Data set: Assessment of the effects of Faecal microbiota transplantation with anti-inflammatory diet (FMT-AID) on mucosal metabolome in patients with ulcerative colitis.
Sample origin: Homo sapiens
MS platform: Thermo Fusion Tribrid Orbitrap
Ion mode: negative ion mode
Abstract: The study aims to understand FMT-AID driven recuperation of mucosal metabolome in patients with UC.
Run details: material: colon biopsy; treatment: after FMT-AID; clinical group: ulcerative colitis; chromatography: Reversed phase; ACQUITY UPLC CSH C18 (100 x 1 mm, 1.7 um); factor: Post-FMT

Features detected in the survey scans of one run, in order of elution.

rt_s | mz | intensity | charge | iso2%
237 | 596.171 | 4.4e4 | - | -
237 | 428.088 | 4.4e4 | - | -
237 | 421.098 | 4.2e4 | - | -
237 | 572.147 | 4.0e4 | - | -
237 | 267.063 | 3.3e4 | - | -
237 | 318.061 | 2.5e4 | - | -
237 | 406.991 | 2.2e4 | - | -
237 | 380.052 | 2.0e4 | - | -
237 | 283.082 | 1.8e4 | - | -
237 | 265.916 | 1.7e4 | - | -
237 | 412.042 | 1.7e4 | - | -
237 | 268.239 | 1.6e4 | - | -
237 | 586.142 | 1.6e4 | - | -
237 | 427.007 | 1.5e4 | - | -
237 | 336.058 | 1.4e4 | - | -
237 | 418.060 | 1.4e4 | - | -
237 | 267.089 | 1.3e4 | - | -
237 | 351.035 | 1.2e4 | - | -
237 | 267.043 | 1.1e4 | - | -
237 | 401.967 | 9.7e3 | - | -
237 | 489.231 | 8.3e3 | - | -
237 | 379.087 | 6.8e3 | - | -
239 | 87.045 | 6.9e4 | - | -
239 | 267.084 | 6.4e4 | - | -
239 | 548.104 | 3.1e4 | - | -
239 | 214.987 | 2.7e4 | - | -
239 | 272.125 | 2.3e4 | - | -
239 | 275.957 | 2.0e4 | - | -
239 | 345.080 | 1.8e4 | - | -
239 | 547.120 | 1.6e4 | - | -
239 | 267.086 | 1.5e4 | - | -
239 | 649.068 | 1.2e4 | - | -
239 | 282.975 | 1.2e4 | - | -
239 | 89.034 | 9.8e3 | - | -
241 | 346.056 | 9.4e4 | 1 | -
241 | 199.022 | 8.0e4 | - | -
241 | 267.124 | 3.9e4 | - | -
241 | 91.014 | 3.2e4 | - | -
241 | 221.004 | 2.6e4 | - | -
241 | 213.044 | 2.0e4 | - | -
241 | 153.017 | 1.7e4 | - | -
241 | 313.541 | 8.0e3 | - | -
241 | 90.997 | 7.9e3 | - | -
242 | 412.257 | 1.6e4 | - | -
242 | 456.555 | 1.2e4 | - | -
242 | 163.061 | 9.9e3 | - | -
242 | 116.017 | 9.6e3 | - | -
242 | 447.119 | 8.9e3 | - | -
242 | 143.933 | 7.7e3 | - | -
244 | 189.067 | 4.2e4 | - | -
244 | 269.043 | 3.1e4 | - | -
244 | 261.978 | 2.8e4 | - | -
244 | 363.130 | 1.8e4 | - | -
244 | 154.975 | 1.5e4 | - | -
244 | 252.063 | 1.3e4 | - | -
244 | 309.119 | 1.2e4 | - | -
244 | 472.253 | 1.1e4 | - | -
244 | 275.114 | 1.1e4 | - | -
244 | 311.065 | 1.0e4 | - | -
244 | 414.044 | 9.3e3 | - | -
244 | 215.093 | 8.5e3 | - | -
244 | 407.120 | 7.8e3 | - | -
244 | 172.958 | 5.9e3 | - | -
246 | 207.078 | 3.2e4 | - | -
246 | 227.995 | 3.1e4 | - | -
246 | 497.114 | 2.3e4 | - | -
246 | 187.072 | 1.8e4 | - | -
246 | 275.065 | 1.7e4 | - | -
246 | 190.051 | 1.5e4 | - | -
246 | 303.055 | 1.4e4 | - | -
246 | 344.999 | 1.1e4 | - | -
246 | 355.235 | 1.1e4 | - | -
246 | 360.971 | 9.8e3 | - | -
246 | 70.030 | 8.2e3 | - | -
246 | 173.008 | 7.8e3 | - | -
246 | 161.894 | 7.1e3 | - | -
246 | 211.061 | 7.1e3 | - | -
246 | 142.914 | 6.9e3 | - | -
248 | 251.079 | 8.3e4 | - | -
248 | 197.058 | 4.7e4 | - | -
248 | 388.065 | 4.1e4 | - | -
248 | 146.923 | 2.9e4 | - | -
248 | 266.090 | 2.8e4 | - | -
248 | 475.132 | 1.5e4 | - | -
248 | 244.985 | 1.3e4 | - | -
248 | 300.120 | 1.3e4 | - | -
248 | 258.916 | 1.2e4 | - | -
248 | 440.889 | 1.1e4 | - | -
248 | 208.934 | 9.9e3 | - | -
248 | 180.912 | 9.0e3 | - | -
248 | 342.000 | 8.3e3 | - | -
248 | 363.054 | 8.1e3 | - | -
248 | 237.908 | 7.9e3 | - | -
248 | 232.945 | 7.8e3 | - | -
248 | 359.871 | 7.7e3 | - | -
248 | 336.891 | 6.8e3 | - | -
248 | 299.919 | 6.6e3 | - | -
248 | 359.853 | 6.0e3 | - | -
248 | 219.931 | 6.0e3 | - | -
248 | 306.077 | 5.8e3 | - | -
